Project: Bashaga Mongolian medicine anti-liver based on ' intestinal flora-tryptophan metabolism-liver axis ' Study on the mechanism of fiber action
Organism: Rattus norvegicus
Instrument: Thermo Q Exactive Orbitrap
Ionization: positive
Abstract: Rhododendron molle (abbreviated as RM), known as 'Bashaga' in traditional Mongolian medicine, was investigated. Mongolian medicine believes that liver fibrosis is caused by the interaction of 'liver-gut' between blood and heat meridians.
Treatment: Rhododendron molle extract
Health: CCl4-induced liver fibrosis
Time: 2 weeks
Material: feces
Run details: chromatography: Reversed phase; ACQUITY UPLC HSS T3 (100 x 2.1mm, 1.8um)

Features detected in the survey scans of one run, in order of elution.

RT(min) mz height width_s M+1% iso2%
0.07 157.9740 2.5e6 67 - -
0.07 131.9299 1.4e6 15 - -
0.07 149.9405 1.3e6 67 - -
0.07 247.9433 8.4e5 58 - -
0.07 172.9565 7.8e5 67 - -
0.07 154.9670 6.8e5 69 - -
0.39 142.9669 1.1e6 71 - -
0.43 120.0239 2.2e6 26 - -
0.43 130.0082 1.5e6 43 - -
0.43 131.9300 1.3e6 15 - -
0.47 139.9880 4.7e5 56 - -
0.47 427.3571 3.9e5 9 - -
0.47 283.2630 2.7e5 11 - -
0.47 357.2789 1.8e5 9 - -
0.75 143.9969 6.1e5 43 - -
0.79 120.0239 2.2e6 19 - -
1.04 140.9514 1.1e6 19 - -
1.11 145.0095 9.5e5 13 - -
1.11 146.1653 5.3e5 8 - -
1.15 143.9969 2.2e6 8 - -
1.15 169.0459 2.0e6 13 - -
1.15 248.9005 1.9e6 15 - -
1.15 265.0154 1.8e6 8 - -
1.15 235.9738 1.6e6 10 23 26
1.15 258.9898 1.5e6 10 26 33
1.15 239.9666 1.5e6 10 - -
1.15 318.9084 1.3e6 13 29 32
1.15 141.0510 1.3e6 8 - -
1.15 128.0154 1.3e6 10 - -
1.15 221.9308 1.2e6 13 - -
1.15 257.9771 1.2e6 8 - -
1.15 244.9467 1.0e6 13 9 -
1.15 257.9363 9.0e5 10 - -
1.15 258.9634 8.0e5 8 - -
1.15 110.0127 7.4e5 8 - -
1.15 110.0051 6.9e5 6 - -
1.15 249.9256 6.6e5 10 - -
1.15 174.0248 6.5e5 10 - -
1.15 191.9895 6.1e5 8 - -
1.15 245.9946 6.0e5 8 - -
1.15 275.9469 5.5e5 10 - -
1.15 267.0131 5.4e5 8 - -
1.15 208.9549 5.3e5 13 - -
1.15 386.8841 4.5e5 10 - -
1.15 111.0061 4.3e5 10 - -
1.15 242.9506 4.0e5 8 - -
1.15 231.9710 3.9e5 13 - -
1.15 222.9384 3.8e5 10 - -
1.15 162.0074 3.7e5 10 - -
1.15 120.9811 3.6e5 15 - -
1.15 263.9332 3.5e5 15 - -
1.15 271.9164 3.3e5 15 - -
1.15 146.9966 3.0e5 13 - -
1.15 262.0067 3.0e5 8 - -
1.15 296.9655 2.9e5 10 - -
1.18 198.9401 2.0e6 8 - -
1.18 101.0257 1.9e6 13 - -
1.18 190.9887 1.9e6 8 - -
1.18 182.9622 1.8e6 13 - -
1.18 147.0307 1.7e6 13 12 53
1.18 400.9388 1.6e6 8 - -
1.18 102.9707 1.6e6 13 - -
1.18 222.9787 1.5e6 8 - -
1.18 268.9478 1.4e6 10 - -
1.18 288.9554 1.3e6 8 27 -
1.18 156.0142 1.2e6 10 13 16
1.18 287.9591 1.2e6 8 - -
1.18 217.0045 1.2e6 10 - -
1.18 142.0350 1.0e6 10 - -
1.18 240.9529 1.0e6 8 - -
1.18 114.9879 9.4e5 10 - -
1.18 123.0142 9.2e5 13 - -
1.18 147.0251 8.4e5 10 - -
1.18 214.9122 8.1e5 10 - -
1.18 261.0052 7.4e5 8 - -
1.18 272.9028 7.1e5 10 19 -
1.18 304.9688 6.9e5 8 - -
1.18 270.9453 6.5e5 10 - -
1.18 302.9359 6.0e5 10 - -
1.18 330.9311 5.5e5 10 - -
1.18 348.9412 4.9e5 8 - -
1.18 260.0101 4.9e5 8 - -
1.18 162.9939 4.6e5 8 - -
1.18 183.9629 4.4e5 6 - -
1.18 251.9510 4.2e5 10 - -
1.18 184.9599 4.1e5 8 - -
1.18 290.9137 3.5e5 13 - -
1.18 204.9681 3.2e5 8 - -
1.18 258.9277 3.0e5 15 - -
1.18 114.0403 2.9e5 8 - -
1.18 171.0434 2.8e5 10 - -
1.18 316.8754 2.6e5 6 - -
1.18 176.9333 2.4e5 8 - -
1.18 217.9632 1.9e5 8 - -
1.22 132.9983 2.0e6 13 16 20
1.22 192.9775 1.2e6 13 - -
1.22 230.8899 1.1e6 15 - -
1.22 263.0098 8.5e5 10 - -
1.22 230.9276 8.2e5 10 - -
1.22 110.0055 8.1e5 13 - -
1.22 204.9283 7.1e5 10 - -
1.22 151.0089 7.0e5 10 - -
1.22 215.9935 6.7e5 15 - -
1.22 128.0234 6.5e5 13 - -
1.22 300.8975 6.4e5 10 25 -
1.22 110.0133 6.1e5 10 - -
1.22 214.9176 5.0e5 10 - -
1.22 233.9407 4.4e5 10 - -
1.22 227.9443 4.2e5 13 - -
1.22 317.9004 4.0e5 10 - -
1.22 240.9172 3.4e5 10 - -
1.22 214.0047 3.1e5 8 - -
1.22 248.9383 3.1e5 15 - -
1.22 124.0246 2.7e5 10 - -
1.22 242.9142 2.6e5 15 - -
1.22 265.0076 2.6e5 8 - -
1.22 223.9283 2.5e5 11 - -
1.22 362.8806 2.3e5 8 - -
1.22 228.6137 2.2e5 11 - -
1.22 121.9937 2.2e5 17 - -
1.22 281.9436 2.0e5 10 - -
1.22 303.9214 2.0e5 15 - -
1.22 248.9544 1.8e5 15 - -
1.22 260.9246 1.7e5 17 - -
1.22 156.0507 1.7e5 13 - -
1.25 116.0710 1.4e6 11 - -
1.25 133.0973 1.1e6 6 - -
1.25 126.1028 1.1e6 9 - -
1.25 129.1388 8.5e5 17 - -
1.25 131.0898 8.0e5 9 - -
1.25 287.8888 6.9e5 15 - -
1.25 129.1024 6.4e5 9 - -
1.25 215.1504 5.2e5 6 - -
1.25 301.1412 4.4e5 19 - -
1.25 115.0870 4.1e5 9 - -
1.25 253.9434 3.8e5 10 - -
1.25 266.9110 3.7e5 15 - -
1.25 304.8529 3.4e5 13 - -
1.25 333.0225 2.8e5 6 - -
1.25 130.1227 2.6e5 9 - -
1.25 200.1507 2.2e5 6 - -
1.25 334.8857 2.1e5 11 - -
1.25 112.1125 2.0e5 17 - -
1.29 239.1503 1.3e6 13 - -
1.29 215.0878 8.3e5 9 - -
1.29 317.1150 6.5e5 6 - -
1.29 175.1444 2.9e5 13 - -
1.29 247.0377 2.3e5 9 - -
1.32 189.1599 1.3e6 11 - -
1.32 139.9148 8.2e5 9 - -
1.32 170.0927 3.3e5 11 - -
1.36 188.1759 2.2e6 9 10 -
1.36 182.0927 1.7e6 11 - -
1.36 156.0770 1.3e6 13 - -
1.36 175.1192 9.8e5 13 - -
1.36 309.1656 7.6e5 15 18 -
1.36 241.1660 7.5e5 9 - -
1.36 198.0875 7.0e5 11 - -
1.36 210.1241 3.6e5 15 - -
1.36 110.0717 2.8e5 15 - -
1.36 288.1190 2.7e5 15 - -
1.36 203.1392 2.3e5 11 - -
1.36 191.1392 1.9e5 19 - -
1.36 318.1297 1.8e5 9 - -
1.36 122.0816 1.8e5 11 - -
1.40 187.1443 1.4e6 13 - -
1.40 392.1664 9.8e5 11 - -
1.40 106.0504 4.8e5 9 - -
1.40 136.0970 4.6e5 13 - -
1.40 246.1813 3.9e5 32 - -
1.40 269.1608 3.5e5 11 - -
1.40 319.1506 2.2e5 9 - -
1.40 293.1706 2.0e5 13 - -
1.40 274.1399 1.9e5 13 - -
1.40 106.0868 1.9e5 9 - -
1.43 273.1446 2.0e6 11 15 -
1.43 262.0494 1.4e6 11 - -
1.43 291.1551 1.4e6 13 - -
1.43 134.0450 8.5e5 11 - -
1.43 126.0222 8.4e5 11 - -
1.43 174.9852 5.5e5 11 - -
1.43 357.1326 4.0e5 11 - -
1.43 128.9984 3.4e5 9 - -
1.43 184.9695 3.2e5 9 - -
1.43 189.9799 2.6e5 9 - -
1.43 156.9748 2.2e5 15 - -
1.43 219.1341 2.0e5 19 - -
1.43 232.1083 1.9e5 11 - -
1.47 149.9405 2.3e6 11 - -
1.47 193.1185 2.0e6 9 - -
1.47 169.0973 1.9e6 13 - -
1.47 164.1283 1.9e6 11 - -
1.47 152.0708 1.7e6 11 - -
1.47 133.9270 1.1e6 11 - -
1.47 147.0766 1.0e6 9 - -
1.47 172.9566 9.4e5 9 - -
1.47 189.1348 8.9e5 11 - -
1.47 205.1549 8.7e5 11 - -
1.47 151.9376 7.6e5 11 - -
1.47 303.1552 6.1e5 11 - -
1.47 305.1245 5.8e5 13 - -
1.47 132.0658 5.7e5 11 - -
1.47 210.0433 5.4e5 9 - -
1.47 204.0980 5.2e5 13 - -
1.47 180.0868 4.6e5 13 - -
1.47 249.1268 4.5e5 6 - -
1.47 302.1347 4.5e5 13 - -
1.47 224.1130 4.3e5 11 - -
1.47 128.0232 3.4e5 13 - -
1.47 383.1232 3.3e5 13 - -
1.47 151.0868 3.1e5 9 - -
1.47 166.1076 3.0e5 13 - -
1.47 261.1446 3.0e5 24 - -
1.47 269.1245 2.9e5 9 - -
1.47 315.1550 2.4e5 9 - -
1.47 196.0640 2.1e5 13 - -
1.47 177.0872 2.0e5 13 - -
1.47 342.1401 1.8e5 13 - -
1.47 296.1342 1.7e5 11 - -
1.50 102.0555 2.6e6 9 - -
1.50 174.9690 2.1e6 17 - -
1.50 270.9667 1.7e6 9 - -
1.50 206.1025 1.2e6 17 - -
1.50 265.0232 9.1e5 9 - -
1.50 234.9901 8.8e5 11 - -
1.50 289.1507 8.3e5 9 - -
1.50 247.9853 6.9e5 9 - -
1.50 134.0603 6.8e5 9 - -
1.50 275.1601 6.4e5 19 - -
1.50 218.1025 6.1e5 17 - -
1.50 194.1025 5.6e5 9 - -
1.50 333.1656 5.6e5 9 - -
1.50 233.1133 5.4e5 13 - -
1.50 196.1083 5.2e5 9 - -
1.50 249.0457 5.2e5 9 - -
1.50 139.5312 4.5e5 9 - -
1.50 220.9744 4.5e5 9 - -
1.50 260.1969 4.5e5 13 - -
1.50 236.1131 4.5e5 15 - -
1.50 192.1232 4.3e5 28 - -
1.50 245.0768 4.2e5 11 - -
1.50 200.1760 4.1e5 13 - -
1.50 381.0795 3.8e5 15 - -
1.50 185.1398 3.8e5 6 - -
1.50 262.9850 3.6e5 11 - -
1.50 316.1028 3.5e5 11 - -
1.50 253.0006 3.5e5 9 - -
1.50 279.0003 3.4e5 9 - -
1.50 145.0496 3.1e5 22 - -
1.50 127.0392 3.0e5 30 - -
1.50 131.0341 2.9e5 11 - -
1.50 247.1653 2.8e5 11 - -
1.50 308.1339 2.8e5 19 - -
1.50 224.6000 2.7e5 11 - -
1.50 258.1090 2.6e5 30 - -
1.50 198.9691 2.4e5 15 - -
1.50 150.1126 2.3e5 13 - -
1.50 286.1398 2.2e5 19 - -
1.50 205.1184 1.9e5 28 - -
1.50 216.9795 1.9e5 9 - -
1.50 282.1189 1.7e5 9 - -
1.50 167.0817 1.7e5 13 - -
1.50 239.1138 1.7e5 9 - -
1.50 235.1288 1.7e5 15 - -
1.54 164.0919 2.3e6 11 - -
1.54 134.0814 9.8e5 13 - -
1.54 113.0714 9.7e5 11 - -
1.54 427.3572 9.1e5 15 - -
1.54 208.1181 6.2e5 17 - -
1.54 330.1182 6.0e5 9 - -
1.54 166.0534 5.3e5 9 - -
1.54 146.0813 4.8e5 17 - -
1.54 206.1388 4.8e5 13 - -
1.54 157.0610 3.3e5 24 - -
1.54 114.0553 2.9e5 15 - -
1.54 230.1022 2.6e5 15 - -
1.54 238.1287 1.9e5 9 - -
1.58 115.0870 8.0e5 13 - -
1.58 185.0390 3.6e5 9 - -
1.58 129.0661 1.7e5 21 - -
1.61 160.0969 2.2e6 19 9 -
1.61 122.0716 2.0e6 9 - -
1.61 186.9690 1.8e6 13 - -
1.61 235.0126 1.6e6 13 - -
1.61 265.0007 1.4e6 11 - -
1.61 144.0479 1.2e6 9 - -
1.61 175.1079 1.2e6 17 - -
1.61 240.9561 1.2e6 11 - -
1.61 170.0337 9.5e5 9 - -
1.61 222.9901 9.4e5 9 - -
1.61 132.9585 9.3e5 17 - -
1.61 178.0200 8.4e5 9 - -
1.61 248.9896 8.2e5 11 - -
1.61 355.0324 7.8e5 9 - -
1.61 204.9796 7.3e5 15 - -
1.61 263.9930 7.1e5 11 - -
1.61 163.1159 7.0e5 9 - -
1.61 176.1282 6.8e5 19 - -
1.61 144.9585 6.3e5 15 - -
1.61 219.0351 6.1e5 13 - -
1.61 133.0597 5.7e5 6 - -
1.61 124.5260 5.6e5 13 - -
1.61 291.1373 5.3e5 9 - -
1.61 133.5312 5.2e5 11 - -
1.61 174.0763 4.9e5 17 - -
1.61 250.1285 4.9e5 26 - -
1.61 246.0061 4.6e5 11 - -
1.61 243.1452 4.3e5 11 - -
1.61 220.1181 4.3e5 24 - -
1.61 157.0078 4.3e5 13 - -
1.61 242.9531 4.2e5 9 - -
1.61 115.0393 4.0e5 9 - -
1.61 254.9808 3.7e5 11 - -
1.61 167.9744 3.6e5 15 - -
1.61 189.0871 3.6e5 17 - -
1.61 249.9773 3.1e5 9 - -
1.61 168.0868 2.8e5 9 - -
1.61 157.0974 2.8e5 17 - -
1.61 203.9718 2.7e5 15 - -
1.61 158.0813 2.7e5 24 - -
1.61 160.9533 2.6e5 15 - -
1.61 402.1622 2.4e5 17 - -
1.61 133.0078 2.4e5 11 - -
1.61 307.1137 2.3e5 19 - -
1.61 277.0008 2.2e5 15 - -
1.61 175.0184 2.1e5 13 - -
1.61 358.1610 2.1e5 13 - -
1.61 115.5208 2.0e5 9 - -
1.61 190.9638 2.0e5 9 - -
1.61 150.0762 1.9e5 21 - -
1.61 192.0871 1.9e5 24 - -
1.61 244.1657 1.9e5 15 - -
1.61 185.9612 1.8e5 11 - -
1.61 221.0238 1.7e5 9 - -
1.65 164.9847 1.7e6 9 - -
1.65 178.1075 1.4e6 11 - -
1.65 155.9747 1.3e6 86 - -
1.65 206.9952 7.6e5 9 - -
1.65 232.9744 7.6e5 15 - -
1.65 216.1232 6.9e5 13 - -
1.65 234.1337 4.5e5 19 - -
1.65 297.1448 4.1e5 9 - -
1.65 161.0296 3.8e5 11 - -
1.65 188.0006 3.5e5 9 - -
1.65 260.0533 3.2e5 9 - -
1.65 253.0231 3.1e5 9 - -
1.65 267.9751 2.6e5 9 - -
1.65 262.1035 2.3e5 13 - -
1.65 310.1133 2.3e5 13 - -
1.65 156.9586 2.2e5 9 - -
1.65 116.9662 2.2e5 20 - -
1.65 191.0664 2.0e5 11 - -
1.65 350.9097 1.7e5 9 - -
1.68 225.1234 2.4e6 9 - -
1.68 244.0793 1.7e6 11 - -
1.68 175.0715 1.4e6 11 - -
1.68 154.0838 1.1e6 11 - -
1.68 104.0711 8.1e5 13 - -
1.68 365.1053 7.3e5 19 - -
1.68 226.0823 3.8e5 6 - -
1.68 141.9525 3.4e5 39 - -
1.68 274.0920 3.0e5 9 - -
1.68 162.0762 3.0e5 32 - -
1.68 184.9533 2.6e5 15 - -
1.68 115.9644 2.6e5 32 - -
1.68 264.1077 2.1e5 17 - -
1.72 276.1190 1.8e6 13 - -
1.72 186.0763 1.3e6 11 - -
1.72 443.0483 8.7e5 11 - -
1.72 222.0974 8.7e5 13 - -
1.72 168.0656 8.2e5 15 - -
1.72 322.0219 7.4e5 15 - -
1.72 317.0914 6.7e5 6 - -
1.72 144.0657 6.3e5 15 - -
1.72 216.0979 6.2e5 11 - -
1.72 276.0165 6.0e5 13 - -
1.72 172.0717 5.9e5 6 - -
1.72 126.0552 5.5e5 11 - -
1.72 215.9955 5.0e5 13 - -
1.72 366.1872 4.6e5 9 - -
1.72 205.0819 3.8e5 13 - -
1.72 303.1661 3.8e5 17 - -
1.72 454.6908 3.6e5 9 - -
1.72 397.0429 3.6e5 9 - -
1.72 299.1351 3.0e5 17 - -
1.72 374.1558 2.9e5 9 - -
1.72 292.1026 2.8e5 11 - -
1.72 252.1080 2.6e5 21 - -
1.72 310.1495 2.6e5 17 - -
1.72 232.0929 2.5e5 11 - -
1.72 317.1456 2.5e5 15 - -
1.72 293.1342 2.4e5 17 - -
1.72 161.0922 2.4e5 17 - -
1.72 291.1187 2.3e5 15 - -
1.72 125.0712 2.3e5 15 - -
1.72 113.0002 2.2e5 9 - -
1.72 241.1296 2.0e5 9 - -
1.72 278.1237 1.9e5 30 - -
1.72 252.1443 1.9e5 13 - -
1.72 249.1444 1.8e5 28 - -
